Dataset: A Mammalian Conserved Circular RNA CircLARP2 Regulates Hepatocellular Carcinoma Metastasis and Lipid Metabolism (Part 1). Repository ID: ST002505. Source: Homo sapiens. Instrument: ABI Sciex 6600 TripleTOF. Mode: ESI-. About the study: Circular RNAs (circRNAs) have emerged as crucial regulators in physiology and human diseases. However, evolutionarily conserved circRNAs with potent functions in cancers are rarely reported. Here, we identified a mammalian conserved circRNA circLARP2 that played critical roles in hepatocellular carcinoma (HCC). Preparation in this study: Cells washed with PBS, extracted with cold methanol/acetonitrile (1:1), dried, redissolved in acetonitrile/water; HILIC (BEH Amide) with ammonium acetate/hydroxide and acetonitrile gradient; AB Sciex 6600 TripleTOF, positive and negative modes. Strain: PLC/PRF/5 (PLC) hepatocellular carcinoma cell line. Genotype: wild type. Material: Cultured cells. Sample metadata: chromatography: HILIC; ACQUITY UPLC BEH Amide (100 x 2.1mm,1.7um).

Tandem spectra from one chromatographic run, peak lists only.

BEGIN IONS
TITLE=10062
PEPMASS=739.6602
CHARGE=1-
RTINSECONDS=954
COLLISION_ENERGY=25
79.1139 94
102.8925 99
632.8295 100
695.2118 95
END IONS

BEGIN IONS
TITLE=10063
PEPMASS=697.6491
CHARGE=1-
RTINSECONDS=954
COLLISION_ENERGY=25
107.1182 73
138.8633 80
253.2193 100
261.3261 75
327.1129 67
449.2209 81
END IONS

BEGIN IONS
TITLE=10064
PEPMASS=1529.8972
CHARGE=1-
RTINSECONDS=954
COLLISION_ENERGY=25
151.8518 11
152.9956 12
173.7880 12
187.3712 11
253.2185 100
281.2487 23
305.7455 10
389.2127 21
393.5695 11
420.0915 12
676.7557 11
791.0803 13
801.4178 20
829.4431 13
874.5591 12
1393.9075 33
END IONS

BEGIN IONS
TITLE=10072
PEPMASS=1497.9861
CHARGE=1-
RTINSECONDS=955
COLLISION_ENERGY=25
78.9581 34
152.9953 57
176.0217 9
253.2186 23
279.2337 100
281.2486 42
301.9480 24
394.7828 12
415.2263 29
867.1449 13
1121.4446 11
1212.4447 15
END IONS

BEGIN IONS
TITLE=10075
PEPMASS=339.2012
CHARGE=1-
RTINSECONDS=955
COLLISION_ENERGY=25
92.9061 3
156.9992 4
158.9281 3
339.2005 100
END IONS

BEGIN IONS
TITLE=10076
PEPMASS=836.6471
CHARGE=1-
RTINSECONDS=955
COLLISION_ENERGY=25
115.9200 100
158.9750 48
276.0412 12
292.0651 13
330.7247 11
422.1602 12
571.6073 12
END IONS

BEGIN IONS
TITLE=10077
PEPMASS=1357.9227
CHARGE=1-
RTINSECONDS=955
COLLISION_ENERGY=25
86.9949 18
136.8904 20
147.0630 16
152.9960 41
253.2192 100
306.8336 18
389.2118 24
745.0661 24
1281.5767 24
END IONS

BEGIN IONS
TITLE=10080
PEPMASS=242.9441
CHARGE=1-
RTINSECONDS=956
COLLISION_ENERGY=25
146.9608 29
148.9563 2
174.9559 100
189.0082 2
217.1317 1
END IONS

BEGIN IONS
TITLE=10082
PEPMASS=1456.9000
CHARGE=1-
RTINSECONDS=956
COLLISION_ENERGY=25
134.9846 27
144.8188 30
253.2190 100
326.9393 42
344.9488 51
393.1531 32
436.9955 85
546.3605 35
584.3962 36
892.4388 38
END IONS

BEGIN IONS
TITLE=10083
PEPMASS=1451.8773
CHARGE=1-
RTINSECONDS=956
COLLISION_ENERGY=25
81.0844 17
152.9955 29
233.0985 17
253.2183 100
281.2508 33
389.2105 34
829.4347 16
865.3337 20
1039.3848 19
1393.9115 35
END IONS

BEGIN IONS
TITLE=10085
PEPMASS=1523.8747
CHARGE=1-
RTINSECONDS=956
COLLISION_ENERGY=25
140.5010 54
199.6385 46
253.2185 80
412.9366 60
418.6214 60
418.9844 94
436.9963 100
484.7679 54
741.2061 60
815.8257 57
1005.4324 65
1087.4214 67
1153.1163 58
1475.9545 50
END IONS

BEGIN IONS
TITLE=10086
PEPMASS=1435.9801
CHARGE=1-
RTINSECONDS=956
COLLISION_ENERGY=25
78.9582 44
152.9955 59
198.9953 11
227.2020 18
253.2172 62
267.2345 38
276.2151 12
279.2341 100
281.2498 26
301.9454 16
373.2619 11
415.2259 12
466.4002 12
683.4672 14
689.2862 11
733.9313 13
1367.8975 18
END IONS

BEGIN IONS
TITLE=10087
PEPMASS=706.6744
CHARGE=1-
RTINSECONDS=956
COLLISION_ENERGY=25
149.0568 37
214.8972 78
231.7879 38
305.0244 39
321.9419 35
337.0365 40
372.9539 39
459.2318 40
706.6832 100
END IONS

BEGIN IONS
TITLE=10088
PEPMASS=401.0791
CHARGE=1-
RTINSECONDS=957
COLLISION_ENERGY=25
112.9853 42
217.8372 23
313.1004 41
331.1112 100
357.0901 67
END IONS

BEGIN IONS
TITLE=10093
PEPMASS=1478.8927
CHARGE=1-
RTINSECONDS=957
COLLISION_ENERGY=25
81.0488 17
152.9960 24
253.2185 100
281.2471 26
293.3126 17
301.8977 29
826.2661 18
829.4457 22
932.5408 20
1393.9034 31
END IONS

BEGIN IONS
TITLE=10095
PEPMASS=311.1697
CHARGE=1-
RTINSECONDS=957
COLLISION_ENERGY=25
141.1747 2
146.9606 9
149.0964 2
174.9560 100
197.0600 2
223.0401 9
241.0506 7
242.9460 2
267.0306 5
307.2200 1
311.1693 56
END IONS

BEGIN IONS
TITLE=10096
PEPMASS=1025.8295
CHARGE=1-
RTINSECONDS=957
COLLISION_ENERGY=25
153.1048 18
168.0427 32
295.2658 36
301.9535 32
403.0522 23
582.0593 21
661.2137 19
669.5391 35
965.8122 100
END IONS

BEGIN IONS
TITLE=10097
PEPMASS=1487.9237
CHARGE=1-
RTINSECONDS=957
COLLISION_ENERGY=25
152.9954 38
206.0334 16
253.2188 100
279.2347 66
281.2503 40
389.2090 20
538.4139 21
1419.9373 65
END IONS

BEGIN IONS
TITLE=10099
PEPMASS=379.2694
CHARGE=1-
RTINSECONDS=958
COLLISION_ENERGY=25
75.0666 6
146.9598 6
174.9561 100
175.9593 4
203.0965 6
242.9442 14
311.1697 11
367.8378 5
END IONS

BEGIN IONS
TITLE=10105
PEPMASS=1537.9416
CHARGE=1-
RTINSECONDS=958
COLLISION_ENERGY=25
77.9404 56
95.4861 63
97.8406 64
98.7789 61
162.3385 60
215.1343 100
231.5739 75
253.2177 62
335.5349 75
469.5087 66
499.4195 64
1426.0657 67
END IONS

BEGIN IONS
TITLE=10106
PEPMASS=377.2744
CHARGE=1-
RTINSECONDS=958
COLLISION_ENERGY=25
115.9364 90
230.5862 99
272.8060 81
326.5384 100
END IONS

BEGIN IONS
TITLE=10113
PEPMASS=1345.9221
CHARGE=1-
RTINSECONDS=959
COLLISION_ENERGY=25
78.9582 33
152.9955 52
227.2021 30
253.2181 100
255.2334 19
279.2340 5
281.2497 26
363.1982 11
381.2062 5
389.2111 38
391.2236 9
407.2221 13
417.2447 5
617.4214 12
643.4385 12
645.4521 14
671.4720 11
1345.9276 17
END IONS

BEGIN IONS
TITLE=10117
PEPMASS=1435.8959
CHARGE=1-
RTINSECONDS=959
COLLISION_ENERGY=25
78.9582 39
152.9955 59
203.8338 10
253.2182 79
267.2348 32
279.2338 100
281.2502 27
389.2132 26
415.2274 35
491.1149 9
695.4662 17
812.5186 10
1054.6165 12
1200.7631 9
END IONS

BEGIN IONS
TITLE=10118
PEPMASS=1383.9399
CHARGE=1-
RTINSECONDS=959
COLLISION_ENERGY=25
78.9584 36
92.0661 23
132.1339 20
152.9957 74
215.7743 24
221.0451 20
253.2171 100
261.7704 23
267.2349 23
279.2352 53
389.2145 30
570.2683 26
635.9027 23
END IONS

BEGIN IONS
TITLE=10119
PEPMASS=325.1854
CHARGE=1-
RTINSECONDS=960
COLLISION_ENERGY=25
122.0125 3
189.0079 4
215.9865 4
325.1851 100
END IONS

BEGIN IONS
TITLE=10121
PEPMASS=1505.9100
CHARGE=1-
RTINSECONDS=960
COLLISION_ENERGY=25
79.1940 39
253.2177 100
281.2513 61
302.0448 37
607.5046 41
1133.9313 41
END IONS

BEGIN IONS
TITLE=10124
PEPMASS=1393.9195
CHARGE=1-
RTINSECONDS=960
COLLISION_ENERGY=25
78.9579 4
152.9954 23
227.2017 5
253.2181 100
254.9432 3
255.2332 3
279.2334 7
281.2496 32
281.2829 3
301.9498 5
363.1948 2
389.2120 21
417.2450 2
565.1979 3
801.4109 18
829.4419 18
1157.7014 2
1393.9205 42
END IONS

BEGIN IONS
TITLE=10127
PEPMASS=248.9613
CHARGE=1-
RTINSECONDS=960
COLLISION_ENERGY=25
112.9849 100
180.9124 2
180.9727 4
END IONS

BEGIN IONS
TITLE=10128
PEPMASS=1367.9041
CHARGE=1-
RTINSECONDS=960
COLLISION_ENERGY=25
81.8705 17
152.9953 28
216.2745 36
227.2021 40
253.2175 100
255.2334 28
266.0434 18
281.2501 36
389.2119 30
784.2618 24
1367.9056 53
END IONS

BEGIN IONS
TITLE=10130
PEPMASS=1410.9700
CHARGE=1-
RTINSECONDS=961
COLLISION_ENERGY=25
78.9580 29
152.9955 69
245.2647 17
253.2173 100
254.2219 26
267.2343 31
279.2337 59
280.2350 26
389.2099 29
399.2398 17
415.2245 21
END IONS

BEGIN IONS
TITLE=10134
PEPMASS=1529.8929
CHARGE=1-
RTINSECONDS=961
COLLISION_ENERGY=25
76.8224 38
157.5896 42
190.4316 40
246.0920 40
253.2182 97
381.5822 41
780.0367 46
842.0878 43
1061.4846 51
1393.9139 100
END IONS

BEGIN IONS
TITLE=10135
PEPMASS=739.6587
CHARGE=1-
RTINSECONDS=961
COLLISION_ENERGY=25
79.6382 67
362.8256 100
715.6339 80
END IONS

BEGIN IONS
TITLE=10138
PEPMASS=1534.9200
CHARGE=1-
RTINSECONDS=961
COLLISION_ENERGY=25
77.0746 70
79.6498 70
88.8882 72
210.8102 79
772.5963 100
812.3933 88
1292.8737 93
1293.1851 94
END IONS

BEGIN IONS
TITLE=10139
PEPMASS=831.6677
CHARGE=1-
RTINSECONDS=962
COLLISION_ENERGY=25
247.7590 28
251.9029 26
275.7655 26
279.2327 28
281.2504 58
282.2542 60
611.0398 35
738.6410 28
771.5936 42
831.6722 100
END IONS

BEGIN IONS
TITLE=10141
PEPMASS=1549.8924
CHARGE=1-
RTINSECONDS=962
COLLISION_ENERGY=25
144.9565 85
145.4062 82
200.4910 73
201.3712 75
334.9192 90
344.9456 100
378.0932 76
504.9893 89
END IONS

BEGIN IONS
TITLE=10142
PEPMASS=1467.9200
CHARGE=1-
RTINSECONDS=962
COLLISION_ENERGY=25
87.6040 80
88.7033 82
106.6045 79
212.8198 98
450.9493 92
615.7419 100
END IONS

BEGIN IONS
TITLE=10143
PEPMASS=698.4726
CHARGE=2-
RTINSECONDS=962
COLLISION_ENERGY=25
92.1672 15
166.9321 16
167.1933 15
253.2187 100
279.2336 63
281.2501 73
365.4616 16
389.2136 26
410.3768 17
486.2917 17
1207.0941 19
1270.2167 18
END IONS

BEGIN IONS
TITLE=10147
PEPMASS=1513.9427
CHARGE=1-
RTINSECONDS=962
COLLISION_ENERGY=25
93.8548 23
116.5320 26
152.9958 53
215.5981 49
253.2189 79
279.2343 100
281.2493 58
281.6172 29
415.2258 30
658.3179 29
1098.6099 35
1445.9424 40
END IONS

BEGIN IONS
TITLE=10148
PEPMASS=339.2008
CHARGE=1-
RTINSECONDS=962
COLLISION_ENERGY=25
109.0666 4
187.2283 4
239.8927 4
339.2008 100
END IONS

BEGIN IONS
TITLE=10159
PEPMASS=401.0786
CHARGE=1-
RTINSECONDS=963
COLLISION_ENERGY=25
112.9858 20
145.1170 10
182.9846 10
313.1015 38
331.1093 100
357.0898 59
END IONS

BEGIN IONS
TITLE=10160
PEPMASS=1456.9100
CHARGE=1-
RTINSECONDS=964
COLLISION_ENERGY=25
82.0394 76
133.8392 82
295.8765 96
344.9487 88
437.0019 100
684.2723 97
END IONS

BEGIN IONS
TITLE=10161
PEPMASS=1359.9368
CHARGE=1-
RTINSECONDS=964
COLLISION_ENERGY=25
78.9581 37
152.9956 44
178.0626 19
224.1923 18
236.8515 20
253.2181 100
267.2350 23
269.2505 25
281.2490 25
389.2128 32
423.2574 25
583.8553 22
1127.4226 22
END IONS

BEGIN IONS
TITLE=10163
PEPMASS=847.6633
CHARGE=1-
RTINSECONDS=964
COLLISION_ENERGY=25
86.9339 17
246.6543 21
308.5365 20
847.6676 100
END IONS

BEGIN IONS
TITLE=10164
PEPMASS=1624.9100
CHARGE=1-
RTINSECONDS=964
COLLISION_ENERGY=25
84.5440 71
88.5437 79
100.8738 83
106.8877 100
266.9744 87
339.0034 74
578.8467 100
825.2150 97
1182.3849 98
1610.4834 85
END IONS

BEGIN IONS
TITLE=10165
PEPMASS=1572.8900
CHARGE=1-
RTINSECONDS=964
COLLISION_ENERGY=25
75.1157 62
97.1985 60
115.1769 71
253.2170 100
689.8558 78
971.7747 82
END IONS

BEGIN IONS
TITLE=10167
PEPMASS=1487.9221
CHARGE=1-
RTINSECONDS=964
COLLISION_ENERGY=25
78.9581 10
152.9957 31
253.2175 100
279.2337 55
281.2501 44
389.2103 17
415.2271 16
417.2443 9
418.0960 6
464.4933 6
601.0833 6
719.7847 6
801.4116 12
827.4335 14
829.4409 15
1087.8374 6
1419.9352 61
END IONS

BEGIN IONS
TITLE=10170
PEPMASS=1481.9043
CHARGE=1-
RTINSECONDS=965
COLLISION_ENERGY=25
88.9852 32
135.9719 37
148.9456 31
215.9816 54
253.2152 38
288.9246 33
326.9384 56
344.9474 81
436.9929 100
603.0782 34
889.4028 41
909.9625 31
986.8269 41
1293.6115 44
1481.9087 56
END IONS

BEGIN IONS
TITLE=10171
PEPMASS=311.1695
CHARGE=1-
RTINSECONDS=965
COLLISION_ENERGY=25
146.9606 8
174.9559 100
223.0410 14
241.0507 8
242.9442 4
267.0314 12
311.1695 75
END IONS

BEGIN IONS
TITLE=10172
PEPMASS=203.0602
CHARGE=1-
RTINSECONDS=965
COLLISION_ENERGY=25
114.9382 14
115.9205 5
116.9282 4
118.9658 11
151.8255 3
156.9989 6
158.9973 6
160.8929 12
161.0130 100
203.0604 28
END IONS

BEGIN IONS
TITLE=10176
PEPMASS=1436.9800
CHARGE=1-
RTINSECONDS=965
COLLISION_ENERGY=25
78.9584 43
86.9830 23
152.9956 70
238.9114 23
253.2180 100
254.2211 28
267.2324 38
279.2333 95
281.2497 68
282.2539 28
389.2171 25
503.1717 27
1067.9713 25
1428.4319 28
END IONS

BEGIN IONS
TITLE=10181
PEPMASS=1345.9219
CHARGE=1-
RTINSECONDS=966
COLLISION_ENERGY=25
78.9582 31
152.9953 51
216.7863 10
227.2023 33
253.2181 100
255.2345 21
281.2490 23
363.1958 11
389.2110 37
407.2232 12
417.2397 8
480.3191 9
617.4202 12
643.4339 10
645.4499 17
671.4669 18
1128.9756 10
1345.9266 18
END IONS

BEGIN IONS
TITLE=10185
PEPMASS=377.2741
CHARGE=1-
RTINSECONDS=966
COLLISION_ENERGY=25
87.7383 96
89.4409 96
104.7151 94
119.5270 100
133.7981 96
216.6696 80
304.3795 95
END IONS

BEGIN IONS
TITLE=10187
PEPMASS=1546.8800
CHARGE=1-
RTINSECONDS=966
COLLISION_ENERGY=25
81.3751 60
83.3892 69
101.3003 58
158.8738 58
217.8294 100
299.3111 61
311.3717 65
427.2471 70
515.9054 68
539.7292 70
730.3315 88
END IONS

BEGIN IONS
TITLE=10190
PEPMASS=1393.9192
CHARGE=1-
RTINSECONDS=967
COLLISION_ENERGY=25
78.9582 6
152.9955 30
188.0117 6
253.2177 100
255.2347 8
279.2343 19
281.2494 36
301.9506 10
389.2120 25
417.2446 7
570.1560 6
801.4139 20
829.4450 15
1045.9911 6
1393.9148 40
END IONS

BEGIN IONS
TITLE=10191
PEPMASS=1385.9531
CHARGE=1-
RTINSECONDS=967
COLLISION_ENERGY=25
78.9581 31
96.9688 4
152.9955 51
234.9195 2
253.2180 100
267.2340 34
279.2340 5
281.2495 33
377.2138 2
389.2114 29
403.2274 9
407.2221 13
417.2428 6
643.4348 6
657.4517 14
671.4651 13
685.4882 5
1385.9646 12
END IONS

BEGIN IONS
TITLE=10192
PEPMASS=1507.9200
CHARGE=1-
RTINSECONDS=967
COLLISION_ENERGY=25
78.9584 28
100.6619 25
106.5560 26
128.8750 29
152.9948 27
156.9680 31
182.1990 30
215.7847 43
279.2333 32
292.8008 28
344.9486 78
418.9848 51
436.9973 100
699.2316 31
722.2466 29
889.4030 40
969.7720 27
1251.9797 35
END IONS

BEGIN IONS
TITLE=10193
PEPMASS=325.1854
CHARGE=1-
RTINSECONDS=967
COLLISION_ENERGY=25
104.9530 3
118.9477 2
137.1259 3
188.9664 3
189.0076 8
229.1550 3
325.1851 100
END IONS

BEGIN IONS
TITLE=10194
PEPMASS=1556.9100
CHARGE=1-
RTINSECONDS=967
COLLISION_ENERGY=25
95.6345 43
127.7690 49
152.9964 52
253.2178 64
279.2328 98
301.9528 94
1313.2974 50
1390.3160 50
1420.9258 100
END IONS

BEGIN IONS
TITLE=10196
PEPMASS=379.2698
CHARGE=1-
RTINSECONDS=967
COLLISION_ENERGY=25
107.8556 4
110.0505 4
146.9605 6
174.9561 100
242.9440 14
311.1721 15
341.1712 5
359.3265 5
END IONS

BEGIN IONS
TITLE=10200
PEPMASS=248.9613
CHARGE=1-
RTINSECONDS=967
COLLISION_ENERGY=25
99.9252 2
112.9849 100
158.9394 1
180.9737 2
END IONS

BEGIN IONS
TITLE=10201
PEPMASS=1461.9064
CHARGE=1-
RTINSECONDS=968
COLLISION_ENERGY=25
78.9579 21
86.8681 16
152.9955 57
208.8142 18
215.9851 26
253.2180 100
267.2348 20
279.2342 65
281.2506 53
389.2122 33
415.2251 30
538.1063 19
844.0899 20
866.7287 19
1393.9291 41
1461.9102 23
END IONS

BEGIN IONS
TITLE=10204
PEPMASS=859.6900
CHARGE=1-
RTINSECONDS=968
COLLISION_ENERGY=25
80.9114 7
94.1015 7
98.0838 7
168.0426 17
356.6883 9
390.1392 8
432.0803 8
596.4151 8
799.6749 100
END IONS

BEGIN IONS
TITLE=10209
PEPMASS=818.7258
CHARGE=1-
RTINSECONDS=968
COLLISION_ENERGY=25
147.0230 64
217.8323 57
255.2336 67
281.2510 100
END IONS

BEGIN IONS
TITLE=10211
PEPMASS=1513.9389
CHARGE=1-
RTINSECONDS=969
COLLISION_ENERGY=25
110.2062 9
152.9958 33
217.1315 16
253.2178 75
275.9471 9
279.2336 100
281.2491 43
303.6506 9
415.2302 15
420.1653 10
423.9353 9
429.7726 11
729.9771 10
827.4253 14
829.4483 15
855.4595 16
981.8171 10
1445.9397 59
END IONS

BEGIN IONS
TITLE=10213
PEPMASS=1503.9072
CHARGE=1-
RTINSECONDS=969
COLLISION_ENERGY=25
75.9013 37
82.8443 43
100.0475 43
106.8572 44
150.4417 40
152.9957 52
202.1003 40
216.0844 95
253.2191 69
279.2335 100
281.2501 73
295.4476 44
296.2923 48
455.3236 42
END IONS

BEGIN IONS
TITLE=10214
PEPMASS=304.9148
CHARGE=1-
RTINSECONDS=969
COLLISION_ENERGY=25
146.9607 19
174.9560 100
177.8971 3
189.0072 3
END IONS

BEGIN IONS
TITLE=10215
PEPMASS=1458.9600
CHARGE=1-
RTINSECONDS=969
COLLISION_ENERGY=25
115.0938 81
328.8149 73
419.9768 95
1322.8250 100
END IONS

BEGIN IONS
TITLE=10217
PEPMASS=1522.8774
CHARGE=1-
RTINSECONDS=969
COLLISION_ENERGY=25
77.3606 63
116.8657 72
124.4008 63
131.3951 70
143.3840 67
204.8110 78
301.9452 100
583.8162 90
END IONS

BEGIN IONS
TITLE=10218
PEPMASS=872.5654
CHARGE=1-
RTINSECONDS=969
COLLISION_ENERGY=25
112.9853 100
114.9870 26
121.8703 23
274.0246 23
301.8996 52
452.1747 26
END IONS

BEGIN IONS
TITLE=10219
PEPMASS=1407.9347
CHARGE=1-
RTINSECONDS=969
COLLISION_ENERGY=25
78.9581 6
152.9951 26
253.2181 100
256.0468 4
267.2335 40
281.2488 39
389.2118 20
403.2265 10
484.9163 4
508.7268 4
789.4158 4
801.4150 8
815.4315 15
829.4420 17
843.4607 8
1407.9340 51
END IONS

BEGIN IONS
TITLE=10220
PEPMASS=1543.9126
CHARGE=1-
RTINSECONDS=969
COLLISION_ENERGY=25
75.9952 41
137.9031 46
143.3967 46
152.9954 66
213.8086 46
253.2181 100
330.9178 48
383.0109 45
694.5167 52
911.6860 54
1407.9449 99
END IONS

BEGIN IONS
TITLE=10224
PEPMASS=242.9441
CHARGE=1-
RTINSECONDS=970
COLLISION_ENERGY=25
146.9607 28
148.9560 1
174.9559 100
189.0087 1
END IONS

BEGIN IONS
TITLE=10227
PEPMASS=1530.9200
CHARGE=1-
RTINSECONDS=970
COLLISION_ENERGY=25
88.0444 66
105.5847 60
161.4541 57
215.6020 70
246.1590 60
253.2187 71
279.2327 100
302.3700 63
381.8153 66
777.7742 71
836.4400 80
1057.3593 84
1468.6833 83
END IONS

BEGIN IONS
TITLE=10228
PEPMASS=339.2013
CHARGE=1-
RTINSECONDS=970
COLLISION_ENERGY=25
121.9534 3
278.8435 3
293.3514 3
301.9461 5
339.2004 100
END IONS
